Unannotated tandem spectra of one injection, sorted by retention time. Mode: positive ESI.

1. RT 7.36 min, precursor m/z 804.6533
# MZ	I
184.0730	155
388.2585	55
417.3352	128
663.5698	68
746.6003	999

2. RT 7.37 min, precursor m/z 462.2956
# MZ	I
155.0091	16
341.0134	100
419.2587	46
429.0907	66
445.1187	111
462.2985	999

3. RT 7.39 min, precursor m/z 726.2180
# MZ	I
290.2852	50
337.2711	213
339.2893	999
388.2604	681
390.2815	303
462.3227	83
563.5604	46
585.5211	703
587.5446	47
599.4995	47
683.4763	76

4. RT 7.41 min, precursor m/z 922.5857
# MZ	I
116.9707	27
184.0739	33
195.0359	223
339.2874	222
390.2732	152
587.5373	129
680.6732	25
728.5582	672
737.6503	96
864.6470	172
922.5837	999

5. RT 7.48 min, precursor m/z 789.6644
# MZ	I
86.0980	39
125.0003	95
184.0731	999
184.8508	36
184.9631	64
185.0757	357
524.3683	33
525.3719	47
787.0859	194

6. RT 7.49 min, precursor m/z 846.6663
# MZ	I
184.0738	75
661.6100	999
788.6133	583

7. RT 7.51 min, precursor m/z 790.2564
# MZ	I
124.9996	52
184.0732	999
185.0761	302
186.0776	79
605.5496	31
788.0903	35

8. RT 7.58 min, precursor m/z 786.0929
# MZ	I
125.0003	30
184.0740	999
588.5708	49
605.5472	45
605.6005	112
606.5883	57
623.6170	108
767.6473	120
768.6368	157

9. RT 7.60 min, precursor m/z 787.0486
# MZ	I
184.0739	999
185.0777	81
264.2691	36
588.5721	79
605.6035	42
606.5975	210
623.6144	50
624.6160	152
768.6329	240
769.6355	34

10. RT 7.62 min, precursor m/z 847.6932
# MZ	I
184.0739	117
661.6109	41
662.6140	398
788.6140	80
789.6155	999

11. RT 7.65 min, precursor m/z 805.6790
# MZ	I
184.0736	999
307.2998	35
392.2935	317
393.2969	205
413.3041	571
414.3088	724
415.3178	36
416.3246	36
536.3167	48
537.3237	56
606.5579	51
607.5655	30
608.5568	31
608.5978	108
624.6042	30
626.6062	172
664.5737	438
690.6500	31
747.6071	500
787.5834	49
788.6584	183
803.0143	32

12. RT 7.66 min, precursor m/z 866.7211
# MZ	I
59.0627	29
184.0728	222
185.0761	44
186.0758	12
262.0501	48
262.2523	14
264.2693	12
610.5923	20
628.5997	124
646.6136	21
681.5795	44
790.6556	260
808.5758	16
808.6073	16
808.6582	66
866.7162	999

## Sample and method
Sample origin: Mus musculus
Study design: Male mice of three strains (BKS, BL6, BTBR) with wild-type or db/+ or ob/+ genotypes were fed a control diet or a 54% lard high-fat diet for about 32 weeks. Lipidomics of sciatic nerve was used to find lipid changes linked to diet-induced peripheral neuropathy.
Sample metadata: treatment: control diet; time: 36 weeks of age; method: QTOF positive mode; material: sciatic nerve; genotype: wild type; strain: BL6 (C57BL/6J)
Title: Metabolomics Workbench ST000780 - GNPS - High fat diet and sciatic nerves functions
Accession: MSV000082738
